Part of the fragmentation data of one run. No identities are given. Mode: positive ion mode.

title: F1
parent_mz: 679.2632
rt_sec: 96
ms2:
- [177.087, 56]
- [195.048, 69]
- [218.069, 53]
- [244.052, 51]
- [295.985, 61]
- [335.108, 66]
- [337.105, 641]
- [338.102, 170]
- [339.105, 56]
- [365.132, 1000]
- [366.141, 247]
- [367.139, 53]
- [383.107, 53]
- [420.117, 56]
- [461.548, 74]
- [509.095, 56]
- [540.093, 61]
- [569.138, 59]

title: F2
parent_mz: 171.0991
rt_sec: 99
ms2:
- [93.069, 69]
- [95.048, 81]
- [109.063, 131]
- [110.007, 75]
- [111.046, 81]
- [130.961, 87]
- [137.061, 100]
- [141.053, 308]
- [142.062, 72]
- [151.079, 75]
- [153.014, 97]
- [156.203, 72]
- [160.056, 78]
- [161.094, 178]
- [164.080, 106]
- [169.048, 156]
- [169.080, 72]
- [171.098, 1000]

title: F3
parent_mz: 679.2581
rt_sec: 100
ms2:
- [323.148, 31]
- [325.260, 38]
- [337.103, 647]
- [337.178, 51]
- [338.106, 139]
- [339.103, 62]
- [365.134, 1000]
- [366.138, 340]
- [367.132, 31]
- [383.096, 57]
- [437.049, 35]
- [582.572, 33]

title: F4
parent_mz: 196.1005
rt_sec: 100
ms2:
- [105.033, 1000]
- [106.036, 211]
- [118.004, 84]
- [123.043, 156]
- [137.069, 76]
- [139.115, 80]
- [158.010, 87]
- [167.055, 80]
- [196.102, 80]

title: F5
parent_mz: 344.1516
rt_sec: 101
ms2:
- [105.033, 496]
- [106.034, 197]
- [110.034, 42]
- [163.025, 38]
- [163.074, 1000]
- [164.075, 74]
- [165.067, 40]
- [171.036, 54]
- [172.090, 42]
- [177.091, 50]
- [208.090, 46]
- [213.017, 40]
- [243.025, 40]
- [271.078, 40]
- [272.038, 40]
- [273.111, 42]
- [327.073, 46]
- [342.268, 40]

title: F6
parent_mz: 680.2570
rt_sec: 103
ms2:
- [133.099, 68]
- [155.980, 62]
- [163.075, 55]
- [183.106, 75]
- [211.014, 52]
- [219.051, 57]
- [221.098, 65]
- [237.034, 55]
- [279.995, 55]
- [291.080, 88]
- [331.214, 55]
- [337.103, 600]
- [338.110, 130]
- [340.129, 60]
- [365.134, 1000]
- [366.136, 218]
- [367.140, 80]
- [481.061, 83]

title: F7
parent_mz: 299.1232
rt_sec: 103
ms2:
- [105.031, 328]
- [106.040, 50]
- [116.071, 50]
- [123.043, 83]
- [125.887, 54]
- [132.955, 48]
- [177.090, 1000]
- [178.095, 74]
- [183.130, 52]
- [205.035, 52]
- [241.112, 65]
- [254.038, 76]
- [257.246, 176]
- [258.250, 78]
- [261.045, 63]
- [267.008, 52]
- [275.252, 63]
- [282.275, 50]

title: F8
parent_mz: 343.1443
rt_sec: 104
ms2:
- [105.032, 299]
- [130.055, 48]
- [140.046, 46]
- [151.073, 48]
- [163.007, 38]
- [163.074, 1000]
- [164.079, 184]
- [165.049, 44]
- [171.094, 82]
- [175.058, 68]
- [175.111, 50]
- [176.936, 44]
- [187.103, 38]
- [209.149, 38]
- [264.089, 42]
- [295.025, 48]
- [299.023, 44]
- [327.085, 62]

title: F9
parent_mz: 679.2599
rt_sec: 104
ms2:
- [187.044, 57]
- [227.095, 43]
- [239.062, 59]
- [307.032, 57]
- [337.102, 624]
- [338.107, 162]
- [365.135, 1000]
- [366.138, 205]
- [367.141, 64]
- [367.210, 50]
- [381.240, 46]
- [383.156, 55]
- [387.151, 43]
- [389.027, 50]
- [417.079, 52]
- [577.086, 52]
- [651.548, 43]

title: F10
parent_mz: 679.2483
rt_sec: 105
ms2:
- [105.031, 45]
- [233.084, 68]
- [257.093, 47]
- [258.098, 45]
- [302.852, 45]
- [313.197, 54]
- [337.104, 452]
- [338.107, 195]
- [339.094, 45]
- [365.133, 1000]
- [365.186, 49]
- [366.137, 238]
- [367.139, 85]
- [368.133, 52]
- [391.101, 47]
- [395.137, 64]
- [483.038, 52]
- [536.089, 49]

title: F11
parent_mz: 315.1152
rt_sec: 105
ms2:
- [88.974, 54]
- [94.058, 49]
- [105.033, 459]
- [105.076, 54]
- [108.975, 58]
- [115.047, 56]
- [139.987, 51]
- [149.058, 1000]
- [150.062, 98]
- [177.090, 644]
- [178.092, 110]
- [179.074, 77]
- [209.072, 49]
- [263.087, 51]
- [296.018, 61]
- [311.058, 58]
- [313.160, 103]
- [315.111, 51]

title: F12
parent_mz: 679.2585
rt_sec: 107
ms2:
- [105.034, 51]
- [307.115, 60]
- [313.870, 51]
- [319.363, 67]
- [337.102, 586]
- [337.211, 60]
- [338.103, 77]
- [346.822, 56]
- [365.135, 1000]
- [366.136, 370]
- [367.146, 51]
- [367.233, 51]
- [377.144, 58]
- [381.259, 49]
- [411.079, 53]
- [437.037, 51]
- [444.072, 53]
- [676.347, 63]

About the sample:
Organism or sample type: Homo sapiens
MS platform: maXis
Sample: material: skin swab
Study: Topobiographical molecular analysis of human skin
